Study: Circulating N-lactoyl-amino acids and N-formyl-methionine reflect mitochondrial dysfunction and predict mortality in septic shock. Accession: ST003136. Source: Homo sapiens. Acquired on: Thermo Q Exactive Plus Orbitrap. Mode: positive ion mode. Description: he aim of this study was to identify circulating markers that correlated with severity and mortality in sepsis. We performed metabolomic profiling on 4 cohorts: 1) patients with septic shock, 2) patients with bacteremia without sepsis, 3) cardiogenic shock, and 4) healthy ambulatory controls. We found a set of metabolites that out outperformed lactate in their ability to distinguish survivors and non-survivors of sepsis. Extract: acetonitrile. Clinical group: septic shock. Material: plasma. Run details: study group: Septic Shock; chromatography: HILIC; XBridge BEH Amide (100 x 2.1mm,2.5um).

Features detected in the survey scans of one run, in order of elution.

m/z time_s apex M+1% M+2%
203.066 400 1.3e5 - -
99.092 400 1.1e5 - -
73.273 401 1.2e6 - -
88.039 401 9.5e5 - -
86.060 401 8.5e5 - -
627.128 401 6.4e5 - -
73.399 401 3.3e5 - -
73.524 401 3.2e5 - -
391.284 401 2.2e5 - -
101.047 401 2.2e5 - -
75.946 401 2.0e5 - -
120.011 401 1.4e5 - -
991.120 403 1.2e6 - -
287.054 403 1.0e6 - -
175.031 403 9.9e5 - -
349.054 403 8.8e5 - -
665.075 403 8.2e5 - -
146.044 403 5.6e5 - -
83.060 403 4.3e5 - -
82.759 403 3.8e5 - -
339.035 403 3.8e5 - -
134.045 403 2.3e5 - -
74.060 403 2.2e5 - -
176.055 403 2.2e5 - -
205.082 403 2.2e5 - -
350.020 403 2.1e5 - -
70.065 403 2.0e5 - -
175.071 403 1.6e5 - -
250.111 403 1.3e5 - -
236.090 403 9.7e4 - -
293.158 404 9.8e5 - -
371.075 404 8.4e5 - -
507.055 404 8.2e5 - -
328.081 404 5.1e5 - -
390.082 404 4.5e5 - -
683.064 404 4.4e5 - -
498.060 404 3.4e5 - -
161.128 404 1.9e5 - -
217.082 404 1.4e5 - -
292.934 405 1.0e6 - -
307.113 405 3.6e5 - -
318.088 406 4.4e5 - -
101.071 406 2.7e5 - -
99.055 406 2.7e5 - -
203.139 406 1.8e5 - -
85.076 406 1.4e5 - -
315.110 407 2.9e5 - -
419.177 407 9.8e4 - -
249.108 408 7.9e5 - -
309.093 408 1.9e5 - -
81.045 408 7.3e4 - -
276.119 408 5.1e4 - -
349.017 410 1.2e6 - -
315.095 410 6.5e5 - -
74.096 410 5.1e5 - -
122.081 410 4.8e5 - -
393.057 410 4.1e5 - -
629.152 410 3.9e5 24 -
80.049 410 3.6e5 - -
667.099 410 2.9e5 - -
315.045 410 2.2e5 - -
407.214 410 1.4e5 - -
315.120 410 1.2e5 - -
639.106 410 6.3e4 - -
641.108 410 6.1e4 - -
481.132 410 4.9e4 - -
191.103 411 8.9e5 - -
346.020 411 5.2e5 - -
114.091 411 4.7e5 - -
351.013 411 4.3e5 17 12
317.056 411 3.9e5 - -
241.070 411 3.6e5 - -
132.077 411 2.4e5 - -
337.142 411 2.1e5 - -
451.203 411 2.1e5 14 -
651.134 411 1.1e5 - -
302.020 411 9.9e4 - -
705.047 411 8.1e4 - -
159.113 411 6.8e4 - -
363.224 411 6.1e4 - -
135.096 411 6.1e4 - -
310.132 411 5.6e4 - -
279.159 411 5.3e4 - -
288.004 411 4.7e4 - -
230.121 411 4.4e4 - -
216.098 411 4.2e4 - -
108.056 411 3.7e4 - -
82.053 411 3.4e4 - -
263.088 411 3.3e4 - -
323.181 412 6.2e5 13 -
347.017 412 5.3e5 - -
473.149 412 3.9e5 - -
375.008 412 3.6e5 14 -
114.066 412 2.5e5 - -
329.201 412 2.3e5 - -
451.167 412 2.2e5 - -
127.050 412 1.8e5 - -
129.102 412 1.1e5 - -
315.272 412 9.8e4 - -
132.085 412 9.5e4 - -
408.179 412 8.3e4 - -
98.071 412 7.5e4 - -
276.196 412 6.8e4 - -
345.022 412 5.0e4 - -
206.122 412 4.8e4 - -
197.053 412 3.4e4 - -
282.058 413 7.4e5 8 10
124.087 413 2.8e5 - -
315.264 413 1.4e5 - -
351.213 413 1.0e5 - -
73.076 413 9.6e4 - -
343.217 413 7.5e4 - -
698.029 413 5.2e4 - -
330.598 413 5.0e4 - -
435.029 413 3.9e4 - -
685.071 413 3.7e4 - -
394.145 414 1.7e5 - -
370.999 414 1.3e5 - -
416.127 414 1.3e5 - -
192.050 414 5.5e4 - -
437.187 414 5.2e4 - -
699.035 414 3.9e4 - -
230.140 414 3.2e4 - -
434.225 415 1.6e5 36 -
342.188 415 8.4e4 - -
241.571 415 6.2e4 - -
174.087 415 5.6e4 - -
660.081 415 5.4e4 - -
139.050 415 3.9e4 - -
263.124 415 3.3e4 - -
129.102 417 7.3e5 8 -
84.044 417 4.5e5 - -
350.229 417 2.2e5 - -
232.140 417 1.9e5 - -
344.014 417 1.3e5 - -
356.249 417 1.0e5 - -
198.037 417 9.6e4 - -
277.139 417 7.0e4 - -
711.063 417 5.8e4 - -
227.064 417 4.7e4 - -
527.159 417 4.6e4 - -
177.087 418 8.2e5 - -
257.074 418 2.5e5 10 -
381.026 418 1.7e5 14 -
331.147 418 1.4e5 - -
171.076 418 9.5e4 - -
300.167 418 8.1e4 - -
347.122 418 6.9e4 - -
317.132 418 6.2e4 - -
375.018 418 5.7e4 - -
271.091 418 4.9e4 - -
288.088 418 4.3e4 - -
175.108 418 3.8e4 - -
720.012 418 3.3e4 - -
359.044 419 4.5e5 10 -
396.990 419 1.6e5 - -
239.139 419 1.4e5 - -
338.065 419 1.0e5 - -
457.011 419 7.7e4 - -
403.008 419 7.7e4 - -
478.992 419 7.1e4 - -
392.981 419 6.8e4 - -
289.072 419 6.5e4 - -
372.994 419 6.2e4 - -
412.964 419 6.0e4 - -
156.150 419 4.9e4 - -
704.045 419 4.7e4 - -
318.060 419 4.6e4 - -
156.070 419 4.5e4 - -
682.064 419 4.2e4 - -
727.031 419 4.0e4 - -
330.098 419 3.9e4 - -
377.146 419 3.9e4 - -
733.046 419 3.7e4 - -
93.045 419 3.5e4 - -
176.103 420 8.6e4 - -
332.193 420 8.2e4 - -
689.210 420 8.0e4 - -
390.982 420 7.0e4 - -
260.161 420 4.4e4 - -
259.061 420 3.2e4 - -
110.071 422 1.0e6 6 -
247.140 422 5.5e5 9 9
255.134 422 1.7e5 - -
359.124 422 1.7e5 - -
430.162 422 1.1e5 - -
171.096 422 1.1e5 - -
219.134 422 9.2e4 - -
466.214 422 8.6e4 - -
157.074 422 7.9e4 - -
263.056 422 6.7e4 - -
319.161 422 6.1e4 - -
336.009 422 5.8e4 - -
320.035 422 5.5e4 - -
194.102 422 5.2e4 - -
673.117 422 4.5e4 - -
261.077 422 4.3e4 - -
334.137 422 3.5e4 - -
695.098 422 3.5e4 - -
436.983 422 3.3e4 - -
